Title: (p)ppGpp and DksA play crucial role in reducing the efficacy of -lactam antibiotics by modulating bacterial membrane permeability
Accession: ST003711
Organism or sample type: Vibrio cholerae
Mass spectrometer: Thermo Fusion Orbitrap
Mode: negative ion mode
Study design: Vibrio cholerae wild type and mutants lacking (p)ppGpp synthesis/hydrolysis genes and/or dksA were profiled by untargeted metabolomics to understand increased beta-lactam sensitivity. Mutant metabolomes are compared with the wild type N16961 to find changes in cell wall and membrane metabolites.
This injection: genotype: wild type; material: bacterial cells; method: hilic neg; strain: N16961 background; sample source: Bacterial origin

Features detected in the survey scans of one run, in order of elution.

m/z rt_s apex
259.155 77 2.4e4
256.156 77 2.4e4
702.472 77 2.2e4
186.077 77 2.1e4
257.140 77 2.1e4
273.135 77 2.0e4
315.181 77 1.9e4
261.134 77 1.8e4
159.066 77 1.8e4
217.108 77 1.6e4
245.103 77 1.5e4
245.139 77 1.5e4
275.150 77 1.4e4
127.076 77 1.4e4
385.187 77 1.3e4
201.077 77 1.3e4
259.119 77 1.3e4
287.150 77 1.2e4
371.208 77 1.2e4
327.181 77 1.2e4
125.061 77 1.2e4
225.113 77 1.1e4
343.213 77 1.1e4
197.082 77 1.0e4
357.192 77 1.0e4
141.056 77 1.0e4
429.250 77 9.3e3
213.113 77 9.1e3
257.103 77 8.6e3
399.202 77 8.3e3
297.134 79 5.4e4
480.310 79 4.8e4
488.255 79 4.6e4
167.035 79 4.4e4
634.446 79 4.0e4
313.129 79 4.0e4
704.488 79 3.8e4
143.071 79 3.8e4
172.040 79 3.5e4
229.145 79 2.8e4
187.098 79 2.3e4
161.082 79 2.0e4
730.503 79 1.9e4
157.050 79 1.8e4
676.456 79 1.8e4
80.917 79 1.8e4
215.093 79 1.7e4
674.477 79 1.7e4
349.106 79 1.7e4
678.472 79 1.7e4
78.919 79 1.6e4
171.066 79 1.5e4
316.167 79 1.4e4
141.997 79 1.2e4
649.553 81 4.8e4
245.060 81 4.3e4
623.537 81 4.2e4
224.166 81 3.1e4
812.488 81 3.1e4
772.454 81 2.9e4
99.045 81 2.9e4
199.072 81 2.4e4
691.513 81 2.2e4
328.224 81 2.0e4
314.209 81 1.9e4
398.266 81 1.8e4
158.082 81 1.6e4
770.496 81 1.4e4
200.129 81 1.3e4
85.029 81 1.1e4
814.502 81 9.9e3
114.056 81 9.5e3
760.409 81 9.4e3
285.182 83 4.4e4
271.167 83 4.1e4
462.261 83 3.3e4
600.390 83 2.7e4
190.054 83 2.5e4
788.441 83 2.2e4
514.674 83 1.6e4
657.711 83 1.4e4
142.020 83 1.2e4
143.035 83 1.2e4
188.093 83 1.1e4
158.046 83 1.1e4
261.128 83 7.3e3
602.387 83 7.2e3
71.050 83 6.4e3
487.306 85 4.7e4
176.039 85 3.1e4
202.987 85 3.0e4
234.976 85 2.7e4
509.663 85 2.5e4
513.665 85 2.2e4
673.464 85 2.1e4
119.017 85 2.0e4
522.671 85 2.0e4
174.023 85 1.9e4
232.951 85 1.4e4
131.035 85 1.2e4
